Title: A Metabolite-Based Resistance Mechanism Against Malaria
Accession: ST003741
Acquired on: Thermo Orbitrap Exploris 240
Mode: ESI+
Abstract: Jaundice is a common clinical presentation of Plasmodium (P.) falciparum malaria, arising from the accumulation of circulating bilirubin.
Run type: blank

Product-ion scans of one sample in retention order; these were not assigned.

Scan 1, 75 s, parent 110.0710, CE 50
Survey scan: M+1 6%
[42.0339, 42]
[62.0762, 16]
[68.0495, 19]
[68.8957, 17]
[110.0707, 100]

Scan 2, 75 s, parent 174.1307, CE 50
[55.4478, 100]
[64.0263, 100]
[71.7430, 91]
[85.3465, 89]
[95.4570, 95]
[138.2257, 87]

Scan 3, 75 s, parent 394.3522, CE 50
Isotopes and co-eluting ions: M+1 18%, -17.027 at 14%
[50.0475, 83]
[134.0958, 75]
[317.2331, 77]
[323.2562, 100]

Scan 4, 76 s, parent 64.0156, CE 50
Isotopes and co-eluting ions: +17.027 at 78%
[55.4468, 100]

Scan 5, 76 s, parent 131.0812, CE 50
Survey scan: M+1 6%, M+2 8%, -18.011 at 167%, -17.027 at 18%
[44.0494, 100]

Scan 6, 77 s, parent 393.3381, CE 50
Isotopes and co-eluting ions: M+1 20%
[55.0167, 28]
[102.3489, 27]
[131.6677, 31]
[322.2533, 100]
[384.4329, 28]

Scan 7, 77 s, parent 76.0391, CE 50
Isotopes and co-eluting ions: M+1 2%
[52.4196, 48]
[76.0393, 100]

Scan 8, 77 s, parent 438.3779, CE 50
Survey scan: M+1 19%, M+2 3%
[89.0600, 100]
[100.6515, 43]
[187.7163, 39]
[238.0467, 42]
[273.0882, 41]

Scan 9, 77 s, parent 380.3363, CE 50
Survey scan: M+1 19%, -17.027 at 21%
[63.1324, 96]
[73.3650, 96]
[76.3904, 88]
[132.4222, 100]
[159.8253, 93]
[349.7797, 97]

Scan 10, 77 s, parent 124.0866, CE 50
[42.0337, 100]
[83.0606, 18]
[124.0864, 94]

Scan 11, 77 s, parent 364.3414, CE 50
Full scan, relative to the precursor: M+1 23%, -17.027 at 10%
[115.9262, 98]
[177.0204, 95]
[177.1855, 94]
[202.1620, 100]

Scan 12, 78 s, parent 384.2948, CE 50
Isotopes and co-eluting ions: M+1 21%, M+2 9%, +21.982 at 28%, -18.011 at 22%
[56.2053, 91]
[61.3483, 98]
[82.6404, 100]
[146.8831, 89]
[152.9155, 94]
[179.5619, 98]
[180.8479, 99]
[257.3280, 94]

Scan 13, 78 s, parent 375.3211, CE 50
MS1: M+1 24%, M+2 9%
[53.0761, 92]
[103.4820, 86]
[107.1556, 99]
[171.6979, 100]

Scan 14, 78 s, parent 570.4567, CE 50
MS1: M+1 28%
[66.4844, 72]
[89.0598, 100]
[95.5265, 63]
[104.6462, 66]

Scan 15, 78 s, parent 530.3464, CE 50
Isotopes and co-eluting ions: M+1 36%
[98.1620, 100]
[143.2634, 87]
[446.0771, 85]

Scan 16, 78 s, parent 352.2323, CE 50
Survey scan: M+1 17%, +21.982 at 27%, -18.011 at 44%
[65.8458, 81]
[74.5175, 100]
[99.2955, 75]
[117.6771, 78]
[186.9187, 75]
[220.1402, 71]
[265.9056, 84]

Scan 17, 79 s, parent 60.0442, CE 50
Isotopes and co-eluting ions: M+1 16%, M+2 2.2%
[42.0338, 2]
[43.0178, 39]
[60.0443, 100]

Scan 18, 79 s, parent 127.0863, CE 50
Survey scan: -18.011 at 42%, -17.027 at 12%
[45.0334, 100]
[47.2073, 48]
[52.2612, 44]
[55.3199, 51]
[82.6311, 49]
[84.5867, 47]
[127.0870, 85]

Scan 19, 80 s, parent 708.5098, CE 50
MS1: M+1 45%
[105.0699, 9]
[251.0457, 22]
[327.0776, 81]
[383.1378, 61]
[439.2025, 68]
[495.2649, 100]
[551.3280, 80]
[607.3922, 40]

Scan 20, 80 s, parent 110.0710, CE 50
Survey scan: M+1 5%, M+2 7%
[42.0338, 100]
[62.9871, 16]
[69.0444, 25]
[77.0236, 15]
[110.0715, 84]

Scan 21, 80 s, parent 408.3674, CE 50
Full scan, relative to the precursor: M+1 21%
[118.5082, 100]
[157.7506, 74]
[177.4038, 82]
[238.6813, 68]
[282.6093, 73]

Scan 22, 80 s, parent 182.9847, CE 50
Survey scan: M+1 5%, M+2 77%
[44.0107, 72]
[85.9247, 85]
[113.9638, 100]
[140.0562, 87]

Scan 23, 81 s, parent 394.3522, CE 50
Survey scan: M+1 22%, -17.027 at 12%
[54.4512, 77]
[57.7302, 68]
[59.1941, 74]
[61.2724, 78]
[74.6248, 73]
[125.6835, 97]
[294.4190, 100]
[353.4525, 68]

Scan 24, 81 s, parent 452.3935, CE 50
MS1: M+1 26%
[57.0911, 75]
[61.7866, 75]
[65.3225, 75]
[66.5977, 78]
[146.8441, 81]
[182.3633, 76]
[328.2067, 100]

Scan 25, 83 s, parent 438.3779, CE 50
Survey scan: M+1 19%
[89.0593, 100]
[92.9229, 52]
[133.0858, 58]
[314.8171, 59]

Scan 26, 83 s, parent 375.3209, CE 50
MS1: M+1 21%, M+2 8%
[53.5112, 92]
[54.2264, 84]
[56.4332, 93]
[85.8698, 92]
[118.3422, 85]
[131.5133, 88]
[146.9149, 100]

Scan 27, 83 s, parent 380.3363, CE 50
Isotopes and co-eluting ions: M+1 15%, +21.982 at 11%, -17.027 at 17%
[54.7876, 100]
[63.4514, 96]
[205.6431, 97]

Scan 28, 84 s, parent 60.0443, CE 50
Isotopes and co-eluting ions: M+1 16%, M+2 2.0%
[42.0338, 2]
[43.0178, 41]
[60.0443, 100]

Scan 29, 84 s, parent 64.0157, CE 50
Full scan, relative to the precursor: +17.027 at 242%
[42.6381, 84]
[44.0222, 100]
[56.0600, 88]

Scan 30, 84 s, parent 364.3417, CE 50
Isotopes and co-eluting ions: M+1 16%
[52.5101, 75]
[60.2221, 72]
[62.1870, 100]
[63.9972, 93]
[94.7026, 80]
[99.0707, 70]
[121.3611, 64]
[293.9323, 93]

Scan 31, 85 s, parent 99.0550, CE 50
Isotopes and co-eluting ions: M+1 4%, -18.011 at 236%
[45.8707, 31]
[99.0555, 100]

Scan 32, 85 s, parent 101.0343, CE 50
[43.0179, 7]
[45.2974, 6]
[59.0603, 100]
[94.4030, 8]

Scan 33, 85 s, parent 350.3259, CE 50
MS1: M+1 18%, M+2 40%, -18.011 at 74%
[55.8308, 84]
[56.3823, 81]
[65.6980, 86]
[80.3022, 92]
[83.2784, 81]
[84.0944, 88]
[180.6976, 90]
[210.4043, 81]
[344.7685, 100]

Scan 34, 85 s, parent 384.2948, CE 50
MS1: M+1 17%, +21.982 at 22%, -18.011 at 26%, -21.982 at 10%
[55.7669, 75]
[59.0493, 100]
[62.6224, 88]
[80.1121, 79]
[88.2297, 85]
[94.5997, 82]
[163.8256, 84]

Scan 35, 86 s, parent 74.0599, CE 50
[46.0650, 100]
[74.0600, 20]

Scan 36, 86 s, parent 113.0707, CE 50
[44.0494, 100]

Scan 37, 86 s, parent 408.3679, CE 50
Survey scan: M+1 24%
[50.7546, 100]
[53.1617, 98]
[54.0524, 85]
[58.2340, 88]
[65.5570, 88]
[107.7545, 91]
[115.9338, 89]
[127.6401, 84]
[138.6505, 94]
[289.8336, 91]

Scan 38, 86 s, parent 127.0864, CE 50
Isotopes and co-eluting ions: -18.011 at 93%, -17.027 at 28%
[57.3694, 51]
[85.7322, 50]
[104.5871, 57]
[113.8352, 51]
[127.0864, 100]

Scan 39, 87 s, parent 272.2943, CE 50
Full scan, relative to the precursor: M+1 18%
[57.0698, 46]
[59.5604, 22]
[69.4775, 24]
[72.2012, 22]
[74.6480, 22]
[79.5267, 23]
[89.8121, 19]
[272.2940, 100]

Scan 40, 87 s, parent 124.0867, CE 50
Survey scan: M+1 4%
[80.0371, 80]
[124.0869, 100]

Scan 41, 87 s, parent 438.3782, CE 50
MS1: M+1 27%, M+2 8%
[58.5518, 92]
[58.8959, 74]
[120.3958, 83]
[217.6254, 100]
[281.5908, 91]

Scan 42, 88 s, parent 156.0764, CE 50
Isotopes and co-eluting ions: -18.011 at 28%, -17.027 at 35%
[40.5145, 91]
[48.1218, 91]
[63.4227, 87]
[73.6192, 86]
[93.1027, 82]
[110.0713, 100]

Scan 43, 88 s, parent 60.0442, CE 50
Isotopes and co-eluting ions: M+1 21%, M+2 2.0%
[42.0337, 1]
[43.0178, 34]
[60.0443, 100]

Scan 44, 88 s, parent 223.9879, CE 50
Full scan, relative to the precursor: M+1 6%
[83.0339, 100]
[94.9017, 90]
[109.9690, 95]
[160.1986, 85]

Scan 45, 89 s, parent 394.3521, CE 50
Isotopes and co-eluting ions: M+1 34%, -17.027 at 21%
[89.0597, 100]
[146.1424, 58]
[277.1258, 65]
[323.2538, 59]

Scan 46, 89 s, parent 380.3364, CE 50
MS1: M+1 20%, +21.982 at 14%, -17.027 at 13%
[67.9143, 82]
[78.9891, 97]
[119.6359, 94]
[156.9355, 100]
[219.4312, 99]

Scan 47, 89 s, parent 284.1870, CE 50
[53.2641, 79]
[75.2741, 100]
[77.9402, 84]
[91.3676, 80]

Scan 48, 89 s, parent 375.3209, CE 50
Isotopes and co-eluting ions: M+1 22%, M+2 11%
[61.1820, 90]
[63.0123, 89]
[83.5736, 77]
[112.6340, 100]
[159.3772, 84]
[191.6672, 86]
[358.0858, 92]

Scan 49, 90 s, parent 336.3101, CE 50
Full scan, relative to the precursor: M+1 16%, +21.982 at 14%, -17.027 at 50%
[59.1724, 100]
[63.1344, 92]
[67.6496, 92]
[74.5358, 83]
[85.9213, 90]
[106.6553, 92]
[142.2867, 83]
[268.6244, 99]

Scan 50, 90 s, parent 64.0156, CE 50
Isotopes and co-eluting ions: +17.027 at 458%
[56.6142, 100]

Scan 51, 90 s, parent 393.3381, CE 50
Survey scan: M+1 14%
[73.8112, 24]
[174.8917, 21]
[179.9191, 27]
[322.2518, 100]

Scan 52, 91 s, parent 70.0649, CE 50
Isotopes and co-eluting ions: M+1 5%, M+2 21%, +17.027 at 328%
[45.2375, 24]
[70.0652, 100]

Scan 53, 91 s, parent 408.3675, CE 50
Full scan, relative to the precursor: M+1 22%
[132.1544, 92]
[254.0932, 79]
[291.8813, 88]
[377.0630, 100]

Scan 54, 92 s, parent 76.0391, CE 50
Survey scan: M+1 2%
[59.0366, 14]
[76.0392, 100]

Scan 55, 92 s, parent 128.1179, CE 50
[54.0739, 56]
[70.0649, 74]
[80.1108, 56]
[111.0911, 100]

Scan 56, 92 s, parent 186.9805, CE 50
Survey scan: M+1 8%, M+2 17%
[59.0932, 82]
[80.0794, 78]
[118.9682, 100]
[119.9750, 81]

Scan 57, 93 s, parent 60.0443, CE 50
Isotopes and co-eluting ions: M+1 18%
[42.0337, 1]
[43.0178, 35]
[60.0443, 100]

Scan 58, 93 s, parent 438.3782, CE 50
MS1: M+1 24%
[87.1085, 100]
[162.0908, 97]
[235.9403, 97]
[314.0821, 96]

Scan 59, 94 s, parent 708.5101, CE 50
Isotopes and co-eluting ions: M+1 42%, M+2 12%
[251.0468, 23]
[257.9520, 18]
[327.0786, 100]
[383.1391, 43]
[439.2024, 66]
[475.8595, 18]
[495.2632, 97]
[551.3306, 100]
[607.3878, 38]

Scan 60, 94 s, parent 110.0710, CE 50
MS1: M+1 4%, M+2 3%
[42.0338, 19]
[43.9571, 6]
[44.9459, 6]
[69.0449, 11]
[110.0710, 100]

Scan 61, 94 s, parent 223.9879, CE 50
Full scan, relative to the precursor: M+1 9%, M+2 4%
[55.9362, 100]
[88.5721, 97]
[124.6127, 84]
[129.9711, 81]
[218.8306, 80]

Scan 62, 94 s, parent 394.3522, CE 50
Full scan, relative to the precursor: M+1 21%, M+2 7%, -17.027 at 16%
[62.8939, 94]
[70.6369, 91]
[75.3660, 100]
[286.4111, 86]

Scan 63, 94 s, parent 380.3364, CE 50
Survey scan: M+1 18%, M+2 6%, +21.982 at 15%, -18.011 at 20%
[85.5088, 93]
[99.6211, 89]
[175.0798, 92]
[298.6034, 100]

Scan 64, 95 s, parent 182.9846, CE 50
[56.9422, 67]
[62.9967, 71]
[94.1226, 78]
[113.9643, 100]

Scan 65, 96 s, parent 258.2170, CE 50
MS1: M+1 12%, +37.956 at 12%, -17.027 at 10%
[50.1797, 80]
[147.2899, 79]
[240.7950, 91]
[258.2154, 100]

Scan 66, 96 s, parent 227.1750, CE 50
[78.4766, 86]
[81.8077, 100]
[92.8822, 90]

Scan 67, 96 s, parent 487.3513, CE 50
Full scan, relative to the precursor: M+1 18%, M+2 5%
[156.7311, 57]
[189.9385, 53]
[243.5748, 45]
[346.3351, 100]

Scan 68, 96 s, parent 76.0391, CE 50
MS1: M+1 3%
[47.4226, 24]
[53.3519, 22]
[76.0392, 100]

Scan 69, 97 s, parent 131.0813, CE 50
[63.8883, 100]

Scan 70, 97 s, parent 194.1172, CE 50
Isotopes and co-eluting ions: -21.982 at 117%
[58.0651, 32]
[135.0439, 100]
[182.2888, 17]
[194.1176, 27]

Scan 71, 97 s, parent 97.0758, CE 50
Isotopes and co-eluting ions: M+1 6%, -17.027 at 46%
[52.5816, 12]
[97.0758, 100]

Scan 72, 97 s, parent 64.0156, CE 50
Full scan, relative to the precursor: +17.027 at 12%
[41.7906, 93]
[41.8370, 88]
[43.0359, 90]
[44.8437, 100]
[46.5319, 84]
[51.9801, 84]
[55.1582, 93]
[59.4095, 88]
[61.6473, 89]
[62.2875, 93]

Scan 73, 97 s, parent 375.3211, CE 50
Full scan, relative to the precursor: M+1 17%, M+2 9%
[77.3793, 85]
[80.2252, 100]
[86.5478, 83]
[96.0271, 80]

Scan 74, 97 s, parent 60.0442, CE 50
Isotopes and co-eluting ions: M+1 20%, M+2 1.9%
[42.0338, 1]
[43.0178, 31]
[60.0443, 100]

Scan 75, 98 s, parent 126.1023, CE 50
[45.3435, 67]
[51.6280, 69]
[59.5117, 76]
[108.0442, 100]

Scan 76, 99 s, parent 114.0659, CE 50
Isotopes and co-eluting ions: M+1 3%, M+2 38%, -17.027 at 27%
[44.0494, 77]
[81.9990, 16]
[86.0714, 23]
[114.0662, 100]

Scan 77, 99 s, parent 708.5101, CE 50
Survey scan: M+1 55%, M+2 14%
[146.9818, 25]
[327.0788, 64]
[377.0461, 25]
[383.1393, 52]
[439.2018, 61]
[495.2675, 100]
[551.3258, 89]
[577.6071, 26]
[607.3971, 45]

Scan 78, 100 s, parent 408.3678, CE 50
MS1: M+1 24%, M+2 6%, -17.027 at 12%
[53.5677, 77]
[53.7147, 84]
[56.8080, 92]
[67.4400, 83]
[147.3778, 84]
[228.4146, 100]
[321.9575, 95]

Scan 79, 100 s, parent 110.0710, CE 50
[110.0605, 80]
[110.0717, 100]

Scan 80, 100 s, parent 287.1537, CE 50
[77.0915, 23]
[95.9814, 23]
[97.0049, 38]
[119.9772, 24]
[177.0665, 68]
[180.0808, 100]
[181.0876, 25]

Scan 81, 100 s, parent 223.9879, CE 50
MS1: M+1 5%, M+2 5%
[56.1572, 100]
[56.8439, 86]
[209.6012, 90]

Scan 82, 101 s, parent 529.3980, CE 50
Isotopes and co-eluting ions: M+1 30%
[60.0802, 78]
[77.8853, 76]
[86.0965, 99]
[104.1075, 100]
[170.9290, 71]
[184.0743, 88]
[298.9865, 73]
[356.4326, 65]
[523.5350, 77]

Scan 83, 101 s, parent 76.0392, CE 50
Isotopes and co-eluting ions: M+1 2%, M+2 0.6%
[51.8935, 24]
[51.9785, 21]
[57.3071, 25]
[60.5155, 22]
[61.1933, 23]
[61.5007, 24]
[76.0395, 100]

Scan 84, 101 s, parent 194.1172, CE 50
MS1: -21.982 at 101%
[58.0650, 33]
[107.0492, 34]
[135.0441, 100]
[147.8215, 18]
[194.1177, 62]

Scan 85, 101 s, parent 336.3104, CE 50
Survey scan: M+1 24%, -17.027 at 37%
[52.9192, 97]
[57.7696, 98]
[173.8114, 79]
[251.3680, 80]
[268.7905, 100]

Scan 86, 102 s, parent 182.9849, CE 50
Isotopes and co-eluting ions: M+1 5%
[56.2904, 90]
[91.1122, 100]
[113.9630, 98]

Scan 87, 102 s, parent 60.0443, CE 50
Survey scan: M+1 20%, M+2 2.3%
[42.0338, 1]
[43.0178, 35]
[60.0443, 100]

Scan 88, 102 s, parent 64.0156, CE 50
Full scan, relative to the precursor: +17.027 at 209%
[40.5858, 79]
[41.1148, 100]
[42.5383, 81]
[42.7615, 77]
[43.8272, 78]
[47.4616, 95]
[47.5443, 79]
[52.1879, 81]
[56.1363, 82]
[60.5828, 83]

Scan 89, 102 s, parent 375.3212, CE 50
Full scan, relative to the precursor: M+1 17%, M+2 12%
[65.2156, 78]
[67.7174, 81]
[73.9458, 91]
[79.3635, 79]
[94.8072, 85]
[105.6025, 100]
[105.8379, 93]
[146.5145, 84]
[178.7549, 81]
[309.5048, 89]

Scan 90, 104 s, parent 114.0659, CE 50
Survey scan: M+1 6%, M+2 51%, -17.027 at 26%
[44.0494, 99]
[56.0477, 15]
[114.0663, 100]

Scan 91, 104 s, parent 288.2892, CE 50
[73.8868, 44]
[94.9745, 48]
[106.0861, 83]
[288.2916, 100]

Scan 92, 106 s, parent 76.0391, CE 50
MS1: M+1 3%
[49.2092, 23]
[76.0395, 100]

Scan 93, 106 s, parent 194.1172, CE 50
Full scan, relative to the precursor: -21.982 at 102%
[58.0651, 30]
[107.0490, 30]
[135.0441, 100]
[164.8620, 14]
[194.1173, 49]

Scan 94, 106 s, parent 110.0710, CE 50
[87.1811, 32]
[110.0714, 100]

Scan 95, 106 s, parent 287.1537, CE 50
[53.0830, 20]
[77.0735, 19]
[97.0045, 33]
[177.0676, 69]
[180.0812, 100]
[181.0886, 29]
[287.1558, 20]

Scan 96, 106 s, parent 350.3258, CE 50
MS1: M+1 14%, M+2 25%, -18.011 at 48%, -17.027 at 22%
[168.7011, 99]
[224.8584, 100]
[253.2841, 98]

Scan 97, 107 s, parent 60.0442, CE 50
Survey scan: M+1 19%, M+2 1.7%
[42.0337, 1]
[43.0178, 38]
[60.0443, 100]

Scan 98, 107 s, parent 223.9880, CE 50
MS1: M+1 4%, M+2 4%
[54.9121, 98]
[63.2592, 87]
[111.4248, 100]
[137.9647, 99]
[150.5289, 90]
[180.2616, 88]

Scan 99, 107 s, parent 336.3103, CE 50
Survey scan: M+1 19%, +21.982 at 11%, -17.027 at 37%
[60.0280, 96]
[66.9519, 96]
[68.0090, 100]
[217.1883, 97]
[299.2194, 92]

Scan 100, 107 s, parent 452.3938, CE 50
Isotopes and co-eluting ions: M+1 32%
[59.6663, 64]
[63.8358, 56]
[89.0598, 100]
[114.1370, 56]
[161.6101, 59]
[174.3454, 55]
[267.6017, 71]
[384.4777, 56]

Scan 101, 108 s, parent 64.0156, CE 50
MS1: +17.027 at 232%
[54.6598, 100]
[55.8013, 96]

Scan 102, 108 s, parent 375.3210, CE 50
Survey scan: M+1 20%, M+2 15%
[90.9433, 96]
[284.0415, 96]
[356.5182, 100]

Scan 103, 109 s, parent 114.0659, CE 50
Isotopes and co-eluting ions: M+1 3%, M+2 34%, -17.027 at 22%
[44.0494, 82]
[68.0947, 15]
[86.0710, 28]
[114.0662, 100]

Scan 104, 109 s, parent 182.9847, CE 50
[51.9488, 89]
[89.5256, 90]
[174.1452, 100]

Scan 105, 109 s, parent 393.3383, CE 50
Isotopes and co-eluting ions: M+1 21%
[130.0481, 14]
[251.1650, 27]
[287.0649, 15]
[322.2523, 100]

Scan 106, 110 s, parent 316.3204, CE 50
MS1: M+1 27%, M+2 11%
[57.2405, 25]
[78.2687, 28]
[160.8019, 25]
[164.3808, 27]
[236.7064, 26]
[316.3218, 100]

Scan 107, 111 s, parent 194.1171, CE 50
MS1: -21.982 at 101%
[58.0650, 27]
[58.9441, 16]
[107.0494, 32]
[135.0439, 100]
[194.1176, 53]

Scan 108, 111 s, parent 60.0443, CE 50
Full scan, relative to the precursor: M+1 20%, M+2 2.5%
[42.0338, 1]
[43.0178, 36]
[60.0443, 100]

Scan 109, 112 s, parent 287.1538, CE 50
[97.0052, 40]
[177.0685, 69]
[180.0813, 100]
[181.0895, 42]
[251.2360, 28]

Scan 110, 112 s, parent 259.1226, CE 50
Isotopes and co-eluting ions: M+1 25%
[91.7567, 20]
[165.8391, 20]
[167.0728, 100]
[194.1663, 19]

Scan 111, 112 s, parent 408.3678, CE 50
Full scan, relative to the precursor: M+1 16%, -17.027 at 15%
[67.2054, 90]
[108.3609, 80]
[151.6862, 93]
[162.7423, 100]
[195.8284, 93]
[231.2464, 86]

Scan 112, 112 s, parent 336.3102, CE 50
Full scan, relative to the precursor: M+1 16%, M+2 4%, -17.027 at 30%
[50.6999, 87]
[82.4067, 86]
[100.5853, 100]
[216.8711, 96]
[240.5025, 85]

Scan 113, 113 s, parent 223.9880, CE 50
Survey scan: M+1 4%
[54.4215, 100]
[127.3131, 97]

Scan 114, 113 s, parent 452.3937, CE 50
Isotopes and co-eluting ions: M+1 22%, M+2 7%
[50.7252, 72]
[64.4282, 65]
[65.5609, 67]
[78.1001, 74]
[89.0598, 100]
[112.6298, 73]
[222.3261, 79]

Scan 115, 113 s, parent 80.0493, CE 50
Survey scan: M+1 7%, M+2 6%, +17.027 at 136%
[80.0494, 100]

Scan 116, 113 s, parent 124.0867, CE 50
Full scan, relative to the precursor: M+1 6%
[42.0337, 100]
[124.0865, 30]

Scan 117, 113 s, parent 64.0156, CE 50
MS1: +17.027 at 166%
[41.9752, 92]
[42.2530, 87]
[43.6325, 100]
[43.7963, 87]
[44.4163, 94]
[47.1143, 89]
[49.7995, 86]
[51.1920, 97]
[52.2668, 90]
[55.2616, 97]

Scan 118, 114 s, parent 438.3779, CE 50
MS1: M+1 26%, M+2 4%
[52.7168, 54]
[68.1013, 55]
[83.5810, 52]
[89.0599, 100]
[120.5711, 65]
[365.5790, 59]
